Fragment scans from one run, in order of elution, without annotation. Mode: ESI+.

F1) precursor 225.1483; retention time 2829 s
strong (>30%): 54.9011 81.0171 105.0110
medium (5-30%): 68.9590 79.0431 146.9751
weak (<5%): 95.0640 209.0260

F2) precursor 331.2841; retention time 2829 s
strong (>30%): 99.0331
medium (5-30%): 54.9290 56.9771 71.0250 73.0670 81.0940 90.9750 108.0261 117.1101 161.0640 176.9400 313.3140
weak (<5%): 97.1241 163.1630 174.9440 227.0050

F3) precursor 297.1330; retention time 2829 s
strong (>30%): 54.9701 91.1180 225.0910 226.9980
medium (5-30%): 56.9510 69.0400 71.0050 73.0500 75.0700 81.0071 82.9950 85.1080 93.0210 95.1250 97.1290 133.0700 225.9220 226.2760 229.0320 279.2350 281.0040 282.9020
weak (<5%): 91.9800 111.1260 139.1250 163.0951 199.1461 227.9501

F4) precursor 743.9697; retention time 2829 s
strong (>30%): 286.2460 498.9120 513.9180 540.8750 622.7130 623.0500
medium (5-30%): 70.9651 85.0020 88.0310 184.0460 282.9401 354.9171 357.0450 358.9500 385.0810 386.7420 401.8721 402.7630 413.4730 414.7890 429.1471 443.7330 456.9781 470.5580 471.9940 490.4751 497.0170 511.8511 512.8651 527.8561 531.4030 538.9720 580.5570 581.0250 703.4640 704.0600

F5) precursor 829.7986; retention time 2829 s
strong (>30%): 523.5460 570.5900
medium (5-30%): 95.0551 184.1100 829.8020

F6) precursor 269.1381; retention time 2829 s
strong (>30%): 54.9610 57.0261 99.0700 100.0770
medium (5-30%): 45.9551 71.0810 72.0330 81.1000 85.0620 88.0370 138.1810 153.8861 155.1261 158.1300 168.1360 180.0431 196.0170 199.2571 227.9161
weak (<5%): 58.9240 69.0151 86.1090 101.9440 111.0641 112.0730 133.1260 150.0150 158.9740 181.9300 252.7891

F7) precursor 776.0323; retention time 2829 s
strong (>30%): 88.0940 102.0800 429.9070 471.7940 512.8101 513.8671 517.7410 528.8670 545.9360 549.8120 555.8630 594.8311 608.9570 718.9451
medium (5-30%): 358.7490 386.7631 387.6980 403.1871 429.1070 443.7370 487.0670 516.7990 518.9110 526.7070 530.0471 544.8720 550.4820 567.1260 581.2441 581.7600 582.0941 606.9780 613.6980 661.9041 735.5530 761.2630

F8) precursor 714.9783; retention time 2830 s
strong (>30%): 355.6750 383.7760 398.6860 425.8330 440.7610 467.9110 482.8450 509.9760 513.7711 577.9611 605.0750
medium (5-30%): 355.1620 356.0160 381.8000 382.7010 383.1090 397.8811 399.1660 399.7600 424.8160 441.7160 467.0401 471.9131 493.7340 520.7810 535.8151 536.8201 541.7490 542.0890 562.7560 563.0950 563.9020 578.4880 591.1180 591.6251 696.9460

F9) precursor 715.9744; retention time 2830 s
strong (>30%): 384.8140 385.7320 400.6501 426.7970 443.0430 469.8491 511.6060 512.0240 515.7491 543.9451 564.9111 580.0380 607.0520
medium (5-30%): 356.9180 357.7160 383.9410 398.7301 399.8340 401.0221 428.0181 441.7050 468.9901 480.7870 483.8061 484.7820 496.7870 497.9311 510.0150 510.8770 514.8781 522.9730 527.7191 550.7210 565.8570 578.8361 592.9740

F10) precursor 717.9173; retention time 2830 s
strong (>30%): 88.0080 184.1140 357.6520 384.9320 385.8570 386.7650 401.7371 428.9550 429.7670 469.9241 471.7450 472.0910 483.6501 484.8100 485.9731 486.8030 513.9561 522.8580 524.8801 527.7010 539.7491 567.0110 581.8680 609.0260
medium (5-30%): 387.7310 426.7120 443.6850 496.5650 512.7660 514.2660 545.1191 554.2640 567.9001 582.1940 658.7740 659.1220

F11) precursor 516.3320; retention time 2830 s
strong (>30%): 88.1171 118.9900 355.2760
medium (5-30%): 57.0240 85.0010 99.0221 103.0730 121.0890 126.9890 245.8921 326.7690 327.1390 355.7860 411.2750 415.2740 498.7860 516.3331
weak (<5%): 70.8931 135.1290 155.0760 275.2461 318.1530 389.7040 442.8020 498.3360

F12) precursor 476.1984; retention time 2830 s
strong (>30%): 88.0431 141.9720
medium (5-30%): 72.9560 89.0940 102.1240 149.0770 150.0311 167.0201 169.1601 221.1181 222.0870 224.0250 225.0470 226.0470 227.0971 228.1821 228.8900 239.0411 239.9651 241.1401 242.0420 295.1301 296.1590 298.1210 298.9720 300.2141 300.7710 301.2550 302.0440 352.6510 355.9850 369.0820 371.9060 372.3370 385.2350 461.1600

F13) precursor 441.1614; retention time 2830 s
strong (>30%): 58.9540 99.0110 102.1251 371.6560
medium (5-30%): 56.9161 60.0760 70.9230 82.9430 84.9840 99.9910 108.9451 117.0790 153.0890 158.9520 241.8891 276.2540 301.3490 308.0800 351.9840 353.1040 356.6740 372.1930 382.0540 385.7030 399.4520 399.9370 403.4241 426.3330
weak (<5%): 74.0140 110.9460 125.0200 159.9850 189.0190 341.1040 378.0131 389.2440

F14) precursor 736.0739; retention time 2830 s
strong (>30%): 102.0850
medium (5-30%): 74.0001 88.1030 184.1681 356.6620 383.7901 425.7950 467.8240 470.5640 482.8641 511.6731 513.5600 524.3070 524.6860 544.9351 552.0100 583.8741 620.9050 718.0190
weak (<5%): 102.9650 355.7810 412.8080 427.0190 525.8780

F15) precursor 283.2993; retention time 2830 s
strong (>30%): 88.0831 142.0280
medium (5-30%): 54.9071

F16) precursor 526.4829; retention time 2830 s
strong (>30%): 100.0850 102.0421
medium (5-30%): 83.1200 88.0580 89.0850 123.1130 133.1610 184.0940 257.1861 284.1790 302.0861 327.1520 356.7581 361.1750 372.7520 375.7090 385.3170 399.7161 400.6650 401.1650 460.4810 476.2080 508.4971
weak (<5%): 70.9520 84.9301 177.0610 269.1360 371.8811 485.0491 509.7480

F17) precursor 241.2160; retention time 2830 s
strong (>30%): 54.9740 57.0111 68.9950 71.0170 81.0700 93.1000 97.1001 104.9960 109.0810 166.9670 185.1291 222.9370
medium (5-30%): 67.0380 73.0161 100.0160 106.9961 113.0761 114.0750 121.0530 124.9560 135.0870 139.0090 140.9340 142.9871 156.9220 159.0361 163.1521 165.1540 171.0860 172.9160 177.1201 195.1411 197.1151 199.0061 205.0761 223.2800

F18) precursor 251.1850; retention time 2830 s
strong (>30%): 56.9771 58.9460 59.9630 100.9951 102.0790 150.0350 196.0590 234.2190 235.0140
medium (5-30%): 40.9510 57.9061 80.9281 83.0680 88.1170 94.1060 96.0400 97.0590 99.0321 106.9810 121.0470 149.0100 150.9420 152.1160 153.0190 176.0570 177.8810 191.1020 192.1240 205.9870 207.1681 209.9580 224.0150
weak (<5%): 140.1620 189.0690 216.1371 217.2301

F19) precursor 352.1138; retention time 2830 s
strong (>30%): 99.0120
medium (5-30%): 102.1370
weak (<5%): 73.9680 101.1310

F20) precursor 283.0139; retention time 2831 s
strong (>30%): 88.0741 142.1001
medium (5-30%): 54.9470

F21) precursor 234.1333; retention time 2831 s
strong (>30%): 111.0810 155.0121 173.0140 217.1360
medium (5-30%): 54.9451 56.8980 68.9141 83.0350 89.0520 99.1110 101.0450 121.9511 129.0611 147.1461 199.1790 206.1710
weak (<5%): 71.0220 117.0531 135.0540 159.9951 178.0120 192.1020 219.1361

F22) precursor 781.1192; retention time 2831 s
strong (>30%): 184.0681 467.7331 510.0161 551.9710 584.0391 598.4710
medium (5-30%): 70.9250 85.9370 146.9890 383.6750 398.6981 440.1310 442.1820 442.7271 446.3711 452.4460 471.0141 483.0170 487.7511 508.8170 515.3531 519.1320 524.8270 525.1780 545.1650 550.8701 552.7640 556.2730 556.9221 568.3250 584.6191 587.3100 629.0420 666.5260 722.5110 739.2200

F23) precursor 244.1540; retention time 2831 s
strong (>30%): 54.9141
medium (5-30%): 72.9760 111.9800 159.9750 216.1240
weak (<5%): 187.9640

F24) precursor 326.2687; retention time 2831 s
strong (>30%): 242.0280
medium (5-30%): 56.8980 59.0191 68.9780 70.9980 85.1080 94.9870 117.1340 121.0240 164.8640 182.9920

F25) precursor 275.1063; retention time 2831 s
strong (>30%): 104.9730
medium (5-30%): 56.9920 68.9731 71.1030 81.0950 86.9060 92.9760 94.9870 106.8780 109.0880 133.1051 149.0790 160.9911 162.9771 165.0340 173.0300 177.0220 187.1251 188.9311 197.0780 215.0260 233.1921 246.9510 257.1430
weak (<5%): 137.0680 175.0571 219.2591

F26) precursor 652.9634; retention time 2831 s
strong (>30%): 513.7420 528.8561 555.9580
medium (5-30%): 111.9990 155.1460 237.0381 247.0600 354.0250 359.8520 370.0291 383.3160 387.3610 387.7160 399.9430 402.2390 402.9671 428.6620 429.7461 444.9620 447.7160 461.8600 464.8010 472.0020 472.3260 476.9810 486.0710 486.7440 504.7020 505.0921 514.1850 525.5690 529.2770 529.6700 532.0870 554.1100 587.8571

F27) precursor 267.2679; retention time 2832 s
strong (>30%): 57.0241
medium (5-30%): 54.9060 66.9781 69.0190 71.0250 81.0480 82.9960 85.0930 95.0150 98.9110 100.9890 107.1071 109.0930 111.0530 121.1101 124.9701 132.9720 135.1140 137.0960 146.9830 149.0300 150.9040 152.9291 154.9971 161.1590 165.0440 169.1621 178.9310 183.0131 189.1581 193.2131 207.1331 210.9470 225.1700 231.2291 239.1680

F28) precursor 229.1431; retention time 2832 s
strong (>30%): 100.0260
medium (5-30%): 55.0510 57.0061 67.0170 69.0220 71.0580 88.0720 95.0770 97.0321 100.9810 105.0830 108.0210 109.0071 111.0381 114.0220 115.0410 151.0130 173.0690 183.0400 212.1120
weak (<5%): 42.9350 73.0431 119.0530 145.0680 158.8940

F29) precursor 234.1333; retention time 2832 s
strong (>30%): 56.9731 179.1201
medium (5-30%): 95.0950 123.0340 217.1201
weak (<5%): 101.0830 121.1240 175.0741 193.1140

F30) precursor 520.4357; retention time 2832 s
strong (>30%): 102.0810 104.0490 184.1070
medium (5-30%): 88.0860 239.0870 300.1511 383.2751 502.4141
weak (<5%): 264.2920

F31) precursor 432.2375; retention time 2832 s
strong (>30%): 119.0201
medium (5-30%): 74.0581 88.0120 98.9850 102.0151 133.1160 135.0980 147.0281 159.1110 281.1230 361.3970
weak (<5%): 68.9481 371.8941 414.2820 415.0190

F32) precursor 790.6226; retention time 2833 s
strong (>30%): 184.1040
medium (5-30%): 142.0830 185.1280 185.9531

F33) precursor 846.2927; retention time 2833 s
strong (>30%): 148.9470 221.1950 225.0481 239.1140 295.2131 299.0560 547.3000
medium (5-30%): 72.9021 91.0260 166.8301 183.9671 227.0940 238.7450 284.9990 286.2440 329.2430 339.1450 369.3151 453.0350 484.9770 510.7890 569.5190 575.3981 579.3310 605.0231 605.9531 633.9370 635.0050 638.6300 653.2980 735.3250 739.4360 753.4410 758.4340 775.1671 837.4610

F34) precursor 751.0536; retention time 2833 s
strong (>30%): 89.1031 344.0170 426.7130 465.8201 466.7440 495.0200 497.0840 539.0251 539.8900 592.0870 623.0080 673.0410 691.0100
medium (5-30%): 100.9850 129.0341 151.8430 227.9130 298.1300 356.9980 393.2120 424.4960 428.6821 440.6830 468.6500 482.8281 484.1410 485.8260 495.7830 518.8870 526.4150 570.1100 580.0690 580.8950 651.5810 666.8221 733.2730

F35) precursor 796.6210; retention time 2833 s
strong (>30%): 184.0450
medium (5-30%): 86.0620 185.0710

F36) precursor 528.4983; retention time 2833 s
strong (>30%): 102.1220 184.1240
medium (5-30%): 103.0680 104.0960 511.3061
weak (<5%): 88.0820

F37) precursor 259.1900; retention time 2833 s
strong (>30%): 54.9430 56.9560 69.0261 94.9350 98.9930 100.9711 105.0341 107.0620 111.0260 119.0530 123.0171 128.9920 133.0720 135.1250 147.0350 149.0880 160.9851 175.1061 199.1061 203.1570 217.0540
medium (5-30%): 58.0230 66.9640 70.9800 83.0970 93.0650 97.1280 102.0271 157.0640 159.1030 171.0500 177.1450 182.0780 184.9100 240.9330 241.2891

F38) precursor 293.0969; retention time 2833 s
strong (>30%): 101.0661 122.9970 148.9900
medium (5-30%): 57.0160 58.9780 70.9671 74.1041 83.0160 97.0450 181.1640 191.0761 196.9900 225.1030 232.9701 237.0961 247.2491 275.1120
weak (<5%): 107.0850 175.0740 192.8840

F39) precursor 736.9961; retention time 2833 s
strong (>30%): 88.1120 384.7150 510.9120 552.9681 658.9100
medium (5-30%): 103.0931 356.8210 385.1200 412.0230 415.6990 426.7420 427.7671 441.9261 458.9160 462.9751 468.9250 469.7780 488.9190 511.8020 514.8860 525.9580 537.8610 540.8391 553.3691 556.9100 567.1121 584.7891 586.9930 616.6691 617.0001 619.9660 620.3260 621.9210 659.3810 685.7140 718.9240

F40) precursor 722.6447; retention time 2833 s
strong (>30%): 74.0020 88.0540
medium (5-30%): 97.0451 125.1401 184.0501 276.9581 291.3330 540.4560 551.0650 560.2700 598.4691 606.6300 607.3680 608.1310 621.6971 622.6100
weak (<5%): 283.9100 303.3260 350.2361 410.7480 477.4420 499.5551 515.3850 568.1631 669.6020 686.7340 694.5740

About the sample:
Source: Homo sapiens
Mass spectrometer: Orbitrap Eclipse
Material: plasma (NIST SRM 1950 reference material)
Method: MS/MS in quadrupole linear ion trap
Study: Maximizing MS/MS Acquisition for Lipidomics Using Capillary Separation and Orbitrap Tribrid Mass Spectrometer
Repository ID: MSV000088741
